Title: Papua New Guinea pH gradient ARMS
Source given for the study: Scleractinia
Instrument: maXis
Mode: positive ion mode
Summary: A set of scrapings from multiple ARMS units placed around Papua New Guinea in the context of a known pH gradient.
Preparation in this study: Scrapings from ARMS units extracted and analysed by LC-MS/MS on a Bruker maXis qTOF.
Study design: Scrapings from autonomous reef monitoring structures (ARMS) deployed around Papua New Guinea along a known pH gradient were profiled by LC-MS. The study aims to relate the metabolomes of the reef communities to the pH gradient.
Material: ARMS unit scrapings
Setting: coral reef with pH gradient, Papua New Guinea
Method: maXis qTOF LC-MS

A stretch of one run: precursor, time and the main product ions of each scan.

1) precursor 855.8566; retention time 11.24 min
m/z=226.9529 | rel=100
m/z=282.2410 | rel=16
m/z=300.8992 | rel=16
m/z=362.9241 | rel=32
m/z=421.8941 | rel=19
m/z=430.9246 | rel=25
m/z=447.9062 | rel=16
m/z=449.9182 | rel=16
m/z=463.3308 | rel=17
m/z=479.3302 | rel=17
m/z=514.9001 | rel=21
m/z=564.3786 | rel=18
m/z=608.9410 | rel=19
m/z=789.9725 | rel=17

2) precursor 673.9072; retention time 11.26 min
m/z=90.9872 | rel=14
m/z=150.0347 | rel=16
m/z=150.1298 | rel=19
m/z=158.9704 | rel=30
m/z=200.9610 | rel=36
m/z=218.9265 | rel=16
m/z=226.9624 | rel=100
m/z=243.9510 | rel=20
m/z=265.9729 | rel=46
m/z=294.9501 | rel=20
m/z=336.9422 | rel=31
m/z=430.9239 | rel=14
m/z=520.9455 | rel=18
m/z=565.9260 | rel=14

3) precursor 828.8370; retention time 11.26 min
m/z=106.9560 | rel=21
m/z=158.9733 | rel=30
m/z=191.1891 | rel=20
m/z=226.9608 | rel=100
m/z=265.9929 | rel=21
m/z=294.9583 | rel=24
m/z=337.9380 | rel=19
m/z=362.9425 | rel=23
m/z=404.9341 | rel=40
m/z=420.9060 | rel=47
m/z=430.9319 | rel=42
m/z=487.0158 | rel=22
m/z=498.9230 | rel=28
m/z=609.0204 | rel=20

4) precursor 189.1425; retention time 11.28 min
m/z=105.0796 | rel=12
m/z=121.0879 | rel=13
m/z=134.1061 | rel=100
m/z=135.1129 | rel=11
m/z=145.0825 | rel=9
m/z=148.1235 | rel=9
m/z=149.0698 | rel=4
m/z=149.1272 | rel=62
m/z=150.1336 | rel=10
m/z=160.1204 | rel=10
m/z=173.1269 | rel=12
m/z=174.1234 | rel=11
m/z=175.1228 | rel=9

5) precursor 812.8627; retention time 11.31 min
m/z=150.1407 | rel=100
m/z=158.9770 | rel=15
m/z=226.9721 | rel=47
m/z=333.9716 | rel=19
m/z=362.9582 | rel=32
m/z=404.9545 | rel=16
m/z=472.9526 | rel=23
m/z=498.9734 | rel=19
m/z=537.9669 | rel=19
m/z=540.9389 | rel=22
m/z=605.9496 | rel=21
m/z=608.9470 | rel=17
m/z=634.9710 | rel=17
m/z=809.6432 | rel=18

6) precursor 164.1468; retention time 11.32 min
m/z=106.0768 | rel=6
m/z=120.0944 | rel=12
m/z=121.1052 | rel=17
m/z=134.1111 | rel=54
m/z=135.1194 | rel=100
m/z=136.0115 | rel=5
m/z=136.1215 | rel=13
m/z=146.1154 | rel=8
m/z=147.1010 | rel=7
m/z=147.1228 | rel=6
m/z=148.1322 | rel=14
m/z=149.1359 | rel=9
m/z=150.1386 | rel=7
m/z=151.1452 | rel=7

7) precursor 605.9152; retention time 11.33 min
m/z=130.0003 | rel=25
m/z=177.1472 | rel=12
m/z=198.0031 | rel=14
m/z=200.9746 | rel=100
m/z=226.9764 | rel=34
m/z=242.9542 | rel=13
m/z=265.9925 | rel=66
m/z=333.9801 | rel=12
m/z=336.9727 | rel=24
m/z=362.9714 | rel=12
m/z=446.9458 | rel=14
m/z=543.5206 | rel=12
m/z=564.5355 | rel=14
m/z=603.6291 | rel=13

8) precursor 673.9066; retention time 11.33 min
m/z=158.9819 | rel=54
m/z=197.9947 | rel=18
m/z=200.9762 | rel=56
m/z=226.9787 | rel=75
m/z=265.9935 | rel=100
m/z=270.0067 | rel=18
m/z=298.9547 | rel=19
m/z=348.2272 | rel=16
m/z=362.9691 | rel=16
m/z=362.9994 | rel=18
m/z=373.9874 | rel=18
m/z=375.9799 | rel=18
m/z=511.9571 | rel=18
m/z=655.0340 | rel=16

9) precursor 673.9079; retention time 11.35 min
m/z=158.9850 | rel=26
m/z=198.0054 | rel=20
m/z=200.9793 | rel=100
m/z=226.9835 | rel=72
m/z=227.9904 | rel=25
m/z=266.0001 | rel=41
m/z=294.9871 | rel=23
m/z=297.9961 | rel=15
m/z=334.9824 | rel=15
m/z=336.9740 | rel=26
m/z=362.9849 | rel=25
m/z=420.9509 | rel=18
m/z=468.2441 | rel=15
m/z=607.5117 | rel=15

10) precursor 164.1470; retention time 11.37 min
m/z=91.0710 | rel=7
m/z=108.1027 | rel=5
m/z=118.0887 | rel=8
m/z=120.1020 | rel=12
m/z=121.1098 | rel=11
m/z=134.1199 | rel=52
m/z=135.1273 | rel=100
m/z=136.1374 | rel=8
m/z=137.1396 | rel=8
m/z=146.1205 | rel=7
m/z=148.1363 | rel=14
m/z=149.1477 | rel=7
m/z=150.1148 | rel=8
m/z=162.1521 | rel=8

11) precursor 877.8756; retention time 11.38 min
m/z=200.9899 | rel=32
m/z=226.9892 | rel=100
m/z=231.0539 | rel=20
m/z=266.0072 | rel=65
m/z=335.0346 | rel=20
m/z=362.9848 | rel=31
m/z=370.9679 | rel=18
m/z=402.0105 | rel=27
m/z=430.9855 | rel=44
m/z=431.0345 | rel=20
m/z=472.9774 | rel=47
m/z=538.0021 | rel=20
m/z=540.9810 | rel=32
m/z=875.8661 | rel=24

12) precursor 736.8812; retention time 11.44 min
m/z=158.9783 | rel=27
m/z=218.9427 | rel=10
m/z=226.9706 | rel=100
m/z=294.9663 | rel=17
m/z=310.9467 | rel=9
m/z=362.9598 | rel=28
m/z=388.2275 | rel=12
m/z=430.9497 | rel=30
m/z=464.9383 | rel=9
m/z=498.9510 | rel=25
m/z=566.9501 | rel=13
m/z=599.6160 | rel=9
m/z=654.6277 | rel=11
m/z=667.6055 | rel=10

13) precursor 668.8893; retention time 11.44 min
m/z=158.9763 | rel=31
m/z=200.9658 | rel=13
m/z=226.9710 | rel=100
m/z=227.9702 | rel=30
m/z=266.9886 | rel=14
m/z=299.1525 | rel=12
m/z=362.9622 | rel=45
m/z=430.9532 | rel=71
m/z=468.9294 | rel=15
m/z=472.9375 | rel=14
m/z=498.9510 | rel=36
m/z=566.9439 | rel=34
m/z=634.9395 | rel=19
m/z=666.6205 | rel=14

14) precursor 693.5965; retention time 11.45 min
m/z=158.9773 | rel=28
m/z=216.9431 | rel=35
m/z=218.9366 | rel=22
m/z=226.9708 | rel=100
m/z=233.0211 | rel=18
m/z=294.9700 | rel=28
m/z=296.3261 | rel=19
m/z=352.9358 | rel=35
m/z=353.9377 | rel=19
m/z=354.9269 | rel=27
m/z=354.9541 | rel=21
m/z=362.9547 | rel=21
m/z=570.9432 | rel=21
m/z=691.5751 | rel=19

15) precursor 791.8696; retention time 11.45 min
m/z=158.9777 | rel=28
m/z=226.9693 | rel=100
m/z=265.9836 | rel=17
m/z=362.9636 | rel=17
m/z=401.9706 | rel=16
m/z=402.3418 | rel=16
m/z=430.9417 | rel=16
m/z=498.9587 | rel=18
m/z=566.9369 | rel=16
m/z=566.9760 | rel=16
m/z=583.9313 | rel=19
m/z=608.9276 | rel=16
m/z=634.9185 | rel=19
m/z=702.9336 | rel=21

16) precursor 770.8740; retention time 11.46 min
m/z=158.9773 | rel=7
m/z=226.9697 | rel=100
m/z=227.0160 | rel=7
m/z=227.9733 | rel=5
m/z=294.9620 | rel=24
m/z=362.9584 | rel=56
m/z=363.9630 | rel=6
m/z=430.9495 | rel=32
m/z=431.9525 | rel=10
m/z=498.9458 | rel=8

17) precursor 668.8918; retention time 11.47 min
m/z=158.9777 | rel=39
m/z=226.9687 | rel=100
m/z=228.9785 | rel=14
m/z=305.2714 | rel=13
m/z=362.9571 | rel=79
m/z=363.9733 | rel=15
m/z=394.9246 | rel=14
m/z=409.1912 | rel=14
m/z=430.9493 | rel=73
m/z=498.9446 | rel=32
m/z=566.9494 | rel=20
m/z=636.4003 | rel=15
m/z=636.9376 | rel=15
m/z=666.6063 | rel=19

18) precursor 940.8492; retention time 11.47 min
m/z=158.9799 | rel=12
m/z=160.9291 | rel=12
m/z=226.9701 | rel=100
m/z=227.9732 | rel=16
m/z=294.9590 | rel=36
m/z=364.9575 | rel=12
m/z=430.9551 | rel=46
m/z=470.9546 | rel=15
m/z=566.9388 | rel=35
m/z=634.9350 | rel=16
m/z=771.9398 | rel=13
m/z=869.7674 | rel=13
m/z=937.7808 | rel=14
m/z=937.8580 | rel=14

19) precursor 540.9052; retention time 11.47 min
m/z=129.9954 | rel=30
m/z=134.0295 | rel=21
m/z=150.1360 | rel=16
m/z=158.9773 | rel=16
m/z=174.9515 | rel=14
m/z=200.9702 | rel=100
m/z=226.9685 | rel=43
m/z=265.9792 | rel=18
m/z=294.9590 | rel=18
m/z=307.9689 | rel=15
m/z=350.2272 | rel=15
m/z=434.3882 | rel=20
m/z=538.6267 | rel=16
m/z=539.3892 | rel=15

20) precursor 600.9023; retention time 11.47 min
m/z=158.9743 | rel=76
m/z=226.9704 | rel=100
m/z=227.9767 | rel=23
m/z=270.9989 | rel=17
m/z=294.9602 | rel=26
m/z=336.9574 | rel=19
m/z=362.9638 | rel=33
m/z=430.9523 | rel=52
m/z=447.0270 | rel=14
m/z=467.2043 | rel=16
m/z=498.9516 | rel=19
m/z=566.9447 | rel=29
m/z=570.9068 | rel=15
m/z=598.5865 | rel=17

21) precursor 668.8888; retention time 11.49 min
m/z=149.0202 | rel=12
m/z=150.1252 | rel=12
m/z=151.0263 | rel=13
m/z=158.9612 | rel=50
m/z=226.9515 | rel=100
m/z=325.9713 | rel=13
m/z=362.9232 | rel=54
m/z=404.9229 | rel=14
m/z=430.9129 | rel=94
m/z=431.9249 | rel=16
m/z=498.9209 | rel=20
m/z=566.8802 | rel=17
m/z=634.8795 | rel=25
m/z=666.5462 | rel=18

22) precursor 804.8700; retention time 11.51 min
m/z=158.9768 | rel=27
m/z=226.9683 | rel=100
m/z=294.9669 | rel=17
m/z=333.2739 | rel=16
m/z=354.1264 | rel=15
m/z=362.9606 | rel=18
m/z=430.9515 | rel=35
m/z=469.9657 | rel=15
m/z=498.9501 | rel=18
m/z=566.9292 | rel=15
m/z=600.9435 | rel=16
m/z=634.9465 | rel=18
m/z=702.9329 | rel=27
m/z=766.8313 | rel=15

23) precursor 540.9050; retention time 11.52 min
m/z=130.0037 | rel=19
m/z=158.9750 | rel=19
m/z=200.9691 | rel=100
m/z=201.0040 | rel=18
m/z=226.9692 | rel=50
m/z=265.9813 | rel=69
m/z=266.9837 | rel=16
m/z=268.9843 | rel=18
m/z=281.3143 | rel=16
m/z=336.9567 | rel=44
m/z=362.9546 | rel=17
m/z=379.9598 | rel=18
m/z=472.9458 | rel=17
m/z=538.4013 | rel=16

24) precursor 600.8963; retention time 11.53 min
m/z=130.0318 | rel=10
m/z=159.0016 | rel=38
m/z=200.9985 | rel=16
m/z=227.0041 | rel=100
m/z=228.0029 | rel=11
m/z=244.0113 | rel=10
m/z=295.0111 | rel=13
m/z=337.0149 | rel=14
m/z=363.0108 | rel=31
m/z=391.1144 | rel=10
m/z=431.0204 | rel=20
m/z=465.3380 | rel=11
m/z=499.0198 | rel=20
m/z=535.3612 | rel=9

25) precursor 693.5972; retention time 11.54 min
m/z=144.0351 | rel=22
m/z=159.0041 | rel=19
m/z=216.9709 | rel=33
m/z=218.9688 | rel=20
m/z=227.0048 | rel=100
m/z=266.0273 | rel=20
m/z=284.9786 | rel=23
m/z=295.0164 | rel=20
m/z=337.0153 | rel=35
m/z=352.9792 | rel=32
m/z=363.0140 | rel=29
m/z=435.0031 | rel=26
m/z=462.0164 | rel=20
m/z=555.5870 | rel=22

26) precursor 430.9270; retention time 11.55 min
m/z=91.0064 | rel=28
m/z=118.9471 | rel=13
m/z=120.9467 | rel=22
m/z=134.9706 | rel=9
m/z=159.0136 | rel=100
m/z=159.0402 | rel=9
m/z=164.9555 | rel=8
m/z=220.8942 | rel=9
m/z=227.0220 | rel=63
m/z=227.0725 | rel=9
m/z=229.1138 | rel=16
m/z=235.1336 | rel=8
m/z=253.1320 | rel=8
m/z=389.2903 | rel=8

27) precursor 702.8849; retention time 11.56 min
m/z=159.0144 | rel=8
m/z=227.0234 | rel=100
m/z=228.0260 | rel=5
m/z=295.0355 | rel=14
m/z=363.0414 | rel=41
m/z=364.0495 | rel=4
m/z=431.0534 | rel=11

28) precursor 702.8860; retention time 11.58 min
m/z=159.0141 | rel=13
m/z=227.0250 | rel=100
m/z=295.0363 | rel=17
m/z=363.0462 | rel=31
m/z=364.0428 | rel=6
m/z=431.0543 | rel=18

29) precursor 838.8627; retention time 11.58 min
m/z=227.0254 | rel=95
m/z=228.0276 | rel=7
m/z=295.0348 | rel=37
m/z=363.0448 | rel=90
m/z=364.0486 | rel=14
m/z=431.0564 | rel=100
m/z=432.0627 | rel=18
m/z=433.0725 | rel=14
m/z=499.0717 | rel=33
m/z=500.0704 | rel=12
m/z=501.0665 | rel=7
m/z=567.0661 | rel=18
m/z=635.0817 | rel=20
m/z=703.0982 | rel=8

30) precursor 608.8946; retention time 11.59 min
m/z=198.0387 | rel=20
m/z=201.0189 | rel=26
m/z=227.0242 | rel=32
m/z=244.0297 | rel=12
m/z=268.1591 | rel=18
m/z=311.2486 | rel=13
m/z=337.0377 | rel=100
m/z=359.1033 | rel=13
m/z=363.0612 | rel=38
m/z=365.0689 | rel=16
m/z=402.0750 | rel=16
m/z=405.0565 | rel=29
m/z=431.0569 | rel=14
m/z=499.0822 | rel=14
